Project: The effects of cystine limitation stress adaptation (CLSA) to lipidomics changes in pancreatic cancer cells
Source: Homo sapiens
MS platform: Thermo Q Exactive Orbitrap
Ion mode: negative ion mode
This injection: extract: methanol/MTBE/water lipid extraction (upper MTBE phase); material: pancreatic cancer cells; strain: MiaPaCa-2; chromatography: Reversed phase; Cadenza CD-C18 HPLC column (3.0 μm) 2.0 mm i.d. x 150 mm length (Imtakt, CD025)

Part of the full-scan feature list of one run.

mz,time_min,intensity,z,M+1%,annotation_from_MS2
802.5665,21.90,8.0e5,1,46,
145.0516,21.94,1.7e6,-,-,
1014.7163,21.94,1.7e6,1,57,
874.5858,21.99,1.2e6,1,45,
806.5967,22.02,4.4e7,1,49,
770.5763,22.02,1.6e7,1,47,
855.6666,22.02,8.7e6,1,53,
441.3957,22.02,1.7e6,1,29,
395.3902,22.02,1.5e6,1,28,
778.5806,22.06,4.0e6,1,51,
754.5813,22.06,3.2e6,-,-,
752.5660,22.06,2.8e6,1,47,
804.6207,22.06,1.9e6,1,47,
762.4079,22.11,3.2e6,1,40,
774.5703,22.11,1.1e6,1,45,
1261.8194,22.17,2.3e6,1,65,
794.5757,22.17,1.5e6,1,56,
962.6861,22.17,9.3e5,-,-,
782.5754,22.17,9.2e5,-,-,
609.5608,22.22,2.7e7,1,43,
626.5509,22.22,1.5e6,-,-,
796.5915,22.22,1.2e6,1,58,
812.5472,22.28,3.7e6,1,46,
803.6335,22.28,3.0e6,1,50,
829.6483,22.28,1.8e6,-,-,
868.6500,22.28,1.2e6,-,-,
714.5479,22.28,1.1e6,1,37,C40H78NO7P [M-H]-
744.6142,22.28,9.5e5,-,-,
744.5584,22.33,1.9e8,1,45,
780.5963,22.37,8.4e6,1,49,
754.5813,22.37,5.7e6,1,43,
842.5989,22.37,3.5e6,1,53,
802.5803,22.37,9.4e5,-,-,C47H81NO7P-
1164.7668,22.37,8.4e5,-,-,
718.5434,22.41,8.4e6,1,44,C39H77NO8P-
778.5805,22.41,6.0e6,1,53,C45H81NO7P-
612.5604,22.41,2.3e6,1,35,
891.6029,22.41,1.7e6,1,50,
872.6456,22.41,9.5e5,1,80,
852.6643,22.47,1.1e6,1,64,
716.5640,22.52,2.6e6,1,43,
769.3574,22.58,9.0e6,1,33,
145.0516,22.58,2.0e6,-,-,
173.0463,22.58,1.6e6,1,5,
846.6300,22.58,1.6e6,1,57,
752.3675,22.58,1.6e6,1,33,
800.6312,22.58,1.6e6,1,50,
665.5389,22.58,1.4e6,1,46,
639.5236,22.63,2.5e6,1,46,
1002.7167,22.63,2.2e6,1,66,
816.6178,22.63,2.2e6,1,46,
804.5967,22.63,1.2e6,1,56,
816.5807,22.69,2.4e6,1,55,
624.5605,22.69,1.4e6,1,35,
780.5969,22.74,1.5e7,1,54,
843.6671,22.74,6.8e6,1,53,
848.5860,22.74,8.2e5,1,48,
868.6506,22.78,1.0e6,1,47,
784.5917,22.84,1.6e6,1,44,
806.6128,22.89,1.2e6,1,46,
754.5818,22.89,1.0e6,1,41,
872.6899,22.89,9.6e5,1,66,
790.6019,22.89,8.8e5,1,49,
872.6239,22.89,7.5e5,1,56,
778.5814,22.95,2.6e6,1,46,
822.6067,22.95,1.5e6,1,52,
818.6329,22.99,8.8e6,1,48,
796.5909,22.99,1.1e6,1,55,
844.6486,22.99,9.3e5,1,57,
840.6645,23.04,1.9e6,1,57,
756.5968,23.04,1.8e6,1,44,
1219.8111,23.04,1.1e6,1,68,
817.6491,23.10,8.5e5,-,-,
792.6178,23.15,1.7e7,1,50,
728.5639,23.15,6.1e6,1,43,
758.5758,23.15,1.8e6,1,43,
860.6066,23.15,9.0e5,1,53,
1178.7825,23.19,1.8e7,1,69,
1246.7702,23.19,1.2e6,1,65,C62H113NNaO22-
664.5911,23.24,4.4e6,1,44,
231.9321,23.24,2.6e6,-,-,
886.6606,23.24,1.9e6,1,58,
707.5987,23.24,1.8e6,1,47,
681.5834,23.24,8.7e5,1,43,
690.6087,23.30,9.5e6,1,49,C43H80NO5-
780.5969,23.30,1.3e6,1,46,
730.5794,23.35,1.3e7,1,42,C41H82NO7P [M-H]-
860.6454,23.35,2.1e6,1,57,
702.5487,23.35,1.8e6,1,41,C39H78NO7P [M-H]-
798.5685,23.35,1.0e6,1,37,
1016.7318,23.46,2.6e7,1,65,
1084.7201,23.46,1.9e6,1,64,
848.6244,23.46,1.8e6,1,53,C49H88NO8P [M-H]-
756.5973,23.46,1.4e6,-,-,
235.9265,23.46,8.4e5,-,-,
970.7182,23.46,8.0e5,-,-,C54H101NO13 [M-H]-
249.9784,23.46,7.1e5,-,-,
857.6822,23.62,9.4e7,1,55,
638.5758,23.62,9.3e6,1,44,
664.5912,23.62,3.1e6,1,46,
797.6525,23.62,9.9e5,1,62,
798.6072,23.66,7.2e6,1,53,
704.5641,23.66,3.8e6,1,59,
925.6682,23.66,2.9e6,1,55,
1152.7676,23.66,2.0e6,1,77,
883.6977,23.68,1.4e6,1,65,C50H96N2O8P-
782.6127,23.79,9.4e5,1,47,
790.4387,23.85,2.3e6,1,47,
824.6221,23.85,1.1e6,1,47,
834.6274,23.85,7.7e5,1,56,
666.6067,23.85,7.1e5,1,35,
854.6797,23.90,3.7e7,1,56,
990.7167,23.90,6.9e6,1,59,
922.6652,23.90,2.5e6,1,56,
871.6694,23.90,1.6e6,1,68,
710.6349,23.90,1.4e6,1,57,
769.6290,23.90,1.2e6,-,-,
772.5919,24.01,4.3e6,1,46,
870.6295,24.01,2.9e6,1,51,
317.1246,24.01,7.8e5,-,-,C14H21O8-
831.6645,24.07,1.5e7,1,52,
808.6282,24.07,1.9e6,1,50,
899.6531,24.07,1.1e6,1,49,
1192.7973,24.07,8.3e5,1,71,
637.5920,24.12,8.4e6,1,47,
678.6089,24.12,6.2e6,1,49,
1263.8352,24.12,1.9e6,1,73,
782.6127,24.12,8.2e5,-,-,
695.5988,24.12,8.0e5,-,-,
654.5819,24.18,8.7e5,-,-,
640.5915,24.23,1.9e6,1,44,
797.3882,24.29,5.3e6,1,36,
859.6978,24.29,3.6e6,1,58,
231.9321,24.29,2.2e6,-,-,
896.6485,24.29,9.2e5,1,58,
828.6619,24.34,1.0e7,1,54,
844.6146,24.34,3.2e6,1,49,
641.5392,24.34,2.4e6,-,-,
1030.7471,24.34,2.0e6,1,55,
780.3983,24.34,1.4e6,1,38,
676.6297,24.34,1.0e6,1,46,
743.6110,24.34,9.6e5,-,-,
1166.7828,24.46,9.5e5,1,63,
871.6979,24.51,3.6e6,1,50,
652.5914,24.51,2.4e6,1,44,
812.6228,24.51,9.8e5,1,54,
678.6089,24.51,7.6e5,1,43,
1004.7321,24.71,2.0e6,1,54,
846.6655,24.71,1.4e6,1,55,
868.6954,24.77,1.9e6,1,54,
833.6799,24.77,8.8e5,1,52,C46H94N2O8P-
756.5968,24.82,7.0e5,1,51,
845.6822,24.88,5.0e6,1,57,
914.6919,24.88,2.4e6,1,52,
1206.8123,24.88,2.2e6,1,72,
820.6469,24.88,1.5e6,1,49,
952.6935,24.88,1.1e6,1,50,
874.6400,24.88,9.6e5,-,-,
692.6239,24.99,9.6e7,1,49,C43H82NO5-
760.6133,24.99,3.7e6,1,46,
709.6140,24.99,3.7e6,1,47,
646.6128,24.99,1.1e6,1,46,
1340.2410,24.99,1.0e6,1,89,
874.7047,24.99,9.5e5,1,52,
792.6771,24.99,9.3e5,1,48,
888.6759,25.02,1.7e6,1,59,
682.5966,25.02,1.1e6,-,-,
718.6395,25.08,3.1e6,1,51,
758.6120,25.08,2.2e6,1,50,
876.6551,25.08,9.0e5,1,62,
1044.7622,25.12,4.5e6,1,67,
1221.8263,25.12,9.8e5,1,70,
842.6796,25.17,3.7e6,1,52,
1180.7978,25.23,1.5e7,1,66,
1248.7854,25.23,1.5e6,1,66,C62H115NNaO22-
826.6377,25.28,9.0e6,1,51,
894.6261,25.28,7.9e5,1,28,
666.6065,25.34,4.5e7,1,46,
885.7128,25.34,6.5e6,1,53,
734.5951,25.34,1.9e6,1,40,
656.5781,25.34,7.5e5,1,38,
683.5987,25.38,2.8e6,1,52,
850.6399,25.38,1.6e6,1,68,
852.6550,25.38,1.5e6,1,54,
1018.7470,25.49,3.4e7,1,62,
1086.7353,25.49,2.9e6,1,53,
818.4692,25.49,2.0e6,-,-,
972.7370,25.49,8.3e5,-,-,C54H102NO13-
882.7101,25.54,6.6e6,1,54,
694.6396,25.54,4.5e6,1,48,
728.6447,25.54,1.0e6,-,-,
800.6225,25.60,5.3e6,1,51,C45H88NO8P [M-H]-
859.6974,25.65,5.7e7,1,55,
817.6550,25.65,4.6e6,1,60,
927.6835,25.65,3.0e6,1,49,
231.9320,25.65,1.2e6,-,-,
799.6636,25.65,7.1e5,-,-,
706.6395,25.71,8.3e6,1,48,
826.6378,25.76,8.1e5,1,50,
924.6803,25.80,3.5e6,1,58,
